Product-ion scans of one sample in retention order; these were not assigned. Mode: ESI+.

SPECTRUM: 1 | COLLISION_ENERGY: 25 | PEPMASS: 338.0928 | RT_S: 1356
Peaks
mz:88.1127 rel_int:100
mz:96.0238 rel_int:7
mz:151.0881 rel_int:6
mz:235.0919 rel_int:7
mz:261.8311 rel_int:6
mz:320.6714 rel_int:7

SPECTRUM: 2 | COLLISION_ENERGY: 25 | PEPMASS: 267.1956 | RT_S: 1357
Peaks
mz:97.1009 rel_int:30
mz:99.0911 rel_int:31
mz:121.1020 rel_int:35
mz:164.9297 rel_int:36
mz:267.1944 rel_int:100

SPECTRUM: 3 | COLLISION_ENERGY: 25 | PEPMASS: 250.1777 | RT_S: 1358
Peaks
mz:132.9928 rel_int:9
mz:164.9306 rel_int:11
mz:197.0503 rel_int:8
mz:232.1699 rel_int:10
mz:241.9887 rel_int:15
mz:250.1777 rel_int:100

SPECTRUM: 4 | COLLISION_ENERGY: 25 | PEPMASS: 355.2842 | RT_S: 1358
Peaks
mz:81.9168 rel_int:29
mz:93.0889 rel_int:26
mz:97.4840 rel_int:40
mz:99.6379 rel_int:25
mz:109.3988 rel_int:25
mz:128.2979 rel_int:22
mz:232.6323 rel_int:33
mz:257.5491 rel_int:28
mz:355.2818 rel_int:100

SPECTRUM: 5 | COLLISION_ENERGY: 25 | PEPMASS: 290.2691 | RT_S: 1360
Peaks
mz:110.0582 rel_int:6
mz:218.9301 rel_int:6
mz:220.9154 rel_int:5
mz:242.2480 rel_int:15
mz:290.2686 rel_int:100

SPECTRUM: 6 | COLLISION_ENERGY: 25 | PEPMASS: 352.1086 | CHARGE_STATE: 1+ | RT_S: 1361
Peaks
mz:102.1283 rel_int:100

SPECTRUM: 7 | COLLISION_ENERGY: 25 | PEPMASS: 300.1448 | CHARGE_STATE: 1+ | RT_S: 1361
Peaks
mz:80.4059 rel_int:5
mz:97.4816 rel_int:18
mz:101.3639 rel_int:6
mz:127.7402 rel_int:5
mz:151.5310 rel_int:6
mz:160.3726 rel_int:6
mz:233.1182 rel_int:7
mz:300.1447 rel_int:100

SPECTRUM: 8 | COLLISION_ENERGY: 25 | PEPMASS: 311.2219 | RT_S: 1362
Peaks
mz:97.4788 rel_int:83
mz:97.4853 rel_int:100
mz:110.7065 rel_int:40
mz:170.5978 rel_int:45
mz:192.0917 rel_int:45
mz:199.2356 rel_int:41
mz:228.3179 rel_int:46
mz:265.5873 rel_int:38

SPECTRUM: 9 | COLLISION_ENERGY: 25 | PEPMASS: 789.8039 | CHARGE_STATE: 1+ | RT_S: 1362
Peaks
mz:169.0303 rel_int:15
mz:193.2354 rel_int:17
mz:207.1609 rel_int:22
mz:208.1437 rel_int:15
mz:215.1421 rel_int:19
mz:256.1826 rel_int:16
mz:408.3579 rel_int:14
mz:435.2929 rel_int:13
mz:579.0197 rel_int:52
mz:785.2368 rel_int:18
mz:789.8022 rel_int:100

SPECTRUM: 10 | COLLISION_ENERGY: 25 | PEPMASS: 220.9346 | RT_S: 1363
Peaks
mz:83.8987 rel_int:7
mz:87.4211 rel_int:8
mz:90.9774 rel_int:100
mz:97.4795 rel_int:13
mz:97.4848 rel_int:12

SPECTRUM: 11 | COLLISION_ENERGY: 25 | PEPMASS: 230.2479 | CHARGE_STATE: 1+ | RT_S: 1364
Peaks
mz:224.2266 rel_int:12
mz:230.2477 rel_int:100

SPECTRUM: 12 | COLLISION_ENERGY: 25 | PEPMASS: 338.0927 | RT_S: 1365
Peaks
mz:88.1126 rel_int:100
mz:89.9259 rel_int:13
mz:129.7942 rel_int:14
mz:196.3518 rel_int:14
mz:248.1326 rel_int:17
mz:266.6575 rel_int:12

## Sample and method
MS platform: Thermo Q Exactive Orbitrap
Sample: method: positive ion mode; run type: pooled QC; material: Renal cancer cells (RCC4); chromatography: Reversed phase; ACQUITY UPLC CSH C18 (150 x 2.1mm,1.7um); sample source: Renal cancer cells (RCC4) Factor Value[Ion
Study: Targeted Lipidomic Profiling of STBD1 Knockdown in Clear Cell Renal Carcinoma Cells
